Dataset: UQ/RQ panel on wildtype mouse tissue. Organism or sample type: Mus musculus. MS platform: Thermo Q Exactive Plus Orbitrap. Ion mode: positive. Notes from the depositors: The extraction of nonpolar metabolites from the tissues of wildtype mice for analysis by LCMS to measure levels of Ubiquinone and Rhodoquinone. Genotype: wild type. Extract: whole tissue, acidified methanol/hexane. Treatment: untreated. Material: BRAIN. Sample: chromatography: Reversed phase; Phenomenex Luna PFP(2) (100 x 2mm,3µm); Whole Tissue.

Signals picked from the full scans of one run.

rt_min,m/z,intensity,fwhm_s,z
0.13,882.515,1.1e5,8,1
0.14,882.540,1.2e5,2,-
0.15,793.440,1.6e5,3,-
0.22,793.440,1.6e5,3,-
0.23,792.444,4.7e5,1,-
0.26,882.540,1.1e5,14,-
0.35,762.548,1.3e5,1,-
0.37,762.532,1.5e5,1,-
0.38,793.440,1.1e5,2,-
0.42,793.441,1.0e5,2,-
0.45,762.578,1.6e5,1,-
0.47,747.599,1.4e5,2,-
0.47,762.608,2.6e5,2,1
0.47,834.614,1.8e5,3,1
0.47,928.771,1.7e5,3,1
0.47,758.568,1.7e5,4,1
0.47,808.594,1.5e5,6,1
0.47,768.264,1.2e5,12,-
0.48,768.554,1.6e7,11,1
0.48,718.539,5.2e6,15,1
0.48,815.697,6.5e5,3,1
0.48,760.587,6.0e5,4,1
0.48,734.568,5.6e5,4,1
0.48,810.599,3.3e5,3,1
0.48,814.680,2.8e5,3,-
0.48,806.571,1.7e5,3,1
0.48,714.546,1.6e5,10,1
0.48,804.552,1.5e5,4,1
0.48,801.689,1.2e5,4,1
0.48,768.846,1.1e5,9,1
0.48,731.607,1.2e6,4,1
0.48,786.600,1.1e6,3,1
0.48,778.564,9.7e5,7,1
0.48,788.615,7.7e5,3,1
0.48,878.570,5.7e5,3,1
0.48,753.564,5.6e5,10,-
0.48,813.692,5.5e5,3,-
0.48,812.635,3.3e5,2,-
0.48,854.570,2.5e5,3,1
0.48,820.624,2.2e5,3,1
0.48,792.800,1.2e5,7,-
0.48,802.569,1.0e5,14,1
0.48,917.571,1.8e5,2,1
0.48,893.575,1.5e5,1,1
0.48,635.539,1.2e5,6,-
0.48,776.559,6.1e6,7,1
0.49,745.557,1.6e6,7,1
0.49,744.554,3.6e6,7,-
0.50,813.680,2.6e5,3,-
0.50,880.511,1.4e5,3,-
0.52,812.523,1.3e5,3,-
0.60,812.520,1.7e5,4,-
0.63,653.542,1.0e5,44,-
0.63,764.528,1.2e5,62,-
0.63,818.579,1.6e5,27,-
0.63,749.526,1.0e5,35,-
0.64,792.553,1.2e7,33,1
0.64,878.577,1.3e5,32,-
0.64,651.533,5.9e5,32,-
0.64,720.544,4.4e5,52,-
0.64,700.527,1.3e5,29,-
0.64,738.546,1.1e5,31,-
0.64,727.548,2.4e5,28,-
0.66,719.542,1.7e6,53,-
0.66,621.300,1.0e5,2,1
0.66,768.554,1.1e7,55,1
0.66,718.539,3.8e6,53,-
0.66,813.681,1.8e5,32,1
0.67,726.543,5.2e5,37,-
0.71,790.533,7.9e5,26,1
0.71,798.539,5.4e5,90,1
0.71,766.537,4.3e5,88,1
0.72,909.542,1.3e5,11,-
0.73,904.592,4.5e5,16,1
0.73,906.611,1.0e5,10,-
0.74,814.525,1.2e6,6,-
0.74,836.508,1.8e5,7,-
0.74,756.491,2.6e5,4,1
0.74,853.490,1.3e5,3,-
0.75,830.508,1.0e6,4,1
0.75,815.529,6.3e5,6,1
0.75,782.506,3.9e5,4,1
0.75,868.468,2.1e5,3,1
0.75,925.520,1.7e5,3,1
0.75,824.564,1.3e5,3,1
0.75,852.483,2.5e5,4,-
0.75,828.484,1.6e5,4,-
0.75,772.538,1.0e5,5,-
0.75,806.507,9.6e5,4,1
0.76,844.462,2.0e5,3,1
0.76,826.571,1.1e5,3,1
0.77,808.517,1.6e5,1,-
0.81,816.702,1.1e5,68,-
0.88,836.517,1.1e5,8,-
0.88,714.546,1.2e5,58,-
0.89,751.546,3.2e5,29,-
0.89,796.570,2.0e5,44,-
0.91,708.495,1.1e5,2,1
0.94,664.461,1.6e5,3,1
0.95,836.520,1.1e5,23,-
0.97,620.436,1.5e5,2,1
1.05,745.558,2.9e6,81,-
1.09,747.566,1.7e5,69,-
1.10,746.560,8.0e5,78,-
1.10,604.535,2.1e5,77,-
1.10,635.539,2.0e5,79,-
1.13,776.559,1.1e7,93,1
1.13,744.554,6.3e6,82,-
1.14,830.498,1.0e5,14,-
1.17,636.546,1.1e5,63,-
1.17,603.532,4.8e5,82,-
1.20,813.681,1.6e5,55,-
1.36,813.692,1.3e5,2,-
1.42,802.576,1.2e5,93,-
1.43,813.693,1.4e5,2,-
1.44,884.544,1.8e5,207,-
1.52,733.616,1.6e5,104,-
1.52,834.510,1.0e5,22,-
1.55,813.692,1.4e5,2,-
1.58,732.611,6.0e5,130,-
1.63,616.176,1.6e5,7,-
1.64,812.531,1.6e5,62,-
1.70,834.508,1.1e5,34,1
1.70,812.511,1.9e5,8,-
1.71,844.533,1.2e5,7,-
1.87,778.572,4.2e6,120,1
1.96,702.544,7.1e6,117,1
1.96,812.531,1.6e5,27,-
2.10,813.693,1.4e5,4,-
2.11,762.611,1.1e5,117,-
2.12,800.553,2.6e5,87,1
2.13,724.527,4.2e5,84,1
2.13,774.540,3.6e5,87,1
2.13,810.614,1.4e5,13,1
2.13,830.581,1.4e5,47,-
2.14,753.563,2.3e6,115,-
2.14,808.597,1.0e5,14,-
2.15,780.580,5.7e5,141,-
2.15,752.559,4.7e6,119,-
2.18,611.540,1.1e5,98,-
2.25,812.531,1.7e5,2,-
2.32,812.530,1.5e5,1,-
2.48,812.506,1.9e5,16,-
2.51,733.605,9.9e4,1,-
2.63,733.622,1.1e5,9,-
2.78,733.622,1.0e5,2,-
2.93,834.508,1.1e5,103,-
3.91,828.551,1.2e6,5,1
3.91,750.541,7.9e5,119,1
3.91,762.607,2.0e5,14,1
3.91,733.623,1.6e5,7,-
3.92,731.598,1.3e6,15,-
3.92,734.568,4.0e5,13,-
3.92,810.600,3.1e5,13,1
3.92,758.569,2.6e5,14,1
3.92,781.583,1.9e5,19,-
3.92,812.624,1.8e5,5,-
3.92,720.589,1.7e5,13,-
3.92,784.588,1.7e5,15,1
3.92,818.579,1.3e5,16,1
3.92,854.572,1.0e5,13,1
3.93,728.559,1.3e7,120,1
3.93,704.552,9.6e5,146,1
3.93,788.619,7.8e5,12,-
3.93,786.602,7.4e5,13,1
3.93,760.585,4.6e5,14,1
3.93,771.572,3.6e5,80,-
3.93,813.676,2.8e5,14,1
3.93,816.707,2.3e5,14,-
3.95,858.502,1.6e5,7,-
3.96,836.527,4.9e6,6,1
3.96,763.497,3.2e5,6,1
3.96,790.562,1.6e5,7,-
3.96,748.558,1.1e5,4,-
3.96,757.565,1.1e5,12,-
3.97,754.573,1.9e6,19,1
3.97,762.505,6.4e5,8,-
3.97,815.700,4.9e5,13,-
3.97,735.571,1.9e5,14,-
3.97,695.499,1.2e5,5,1
3.98,789.624,3.5e5,13,-
3.98,706.554,1.1e5,13,-
3.99,806.569,1.2e7,13,1
3.99,834.607,3.0e5,12,1
3.99,804.582,1.7e5,17,1
3.99,772.579,1.2e5,10,-
4.00,716.559,4.0e5,13,1
4.00,928.774,2.2e5,13,1
4.00,820.610,1.9e5,13,1
4.01,799.586,1.0e5,12,-
4.02,796.586,2.7e6,13,1
4.02,812.514,2.1e6,5,1
4.02,832.584,1.0e6,12,1
4.02,782.571,7.3e5,13,1
4.02,738.506,6.6e5,7,1
4.02,655.568,1.3e5,12,1
4.02,902.756,1.0e5,13,1
4.03,822.613,1.0e5,15,1
4.06,744.597,2.2e6,2,1
4.06,726.590,1.2e6,3,1
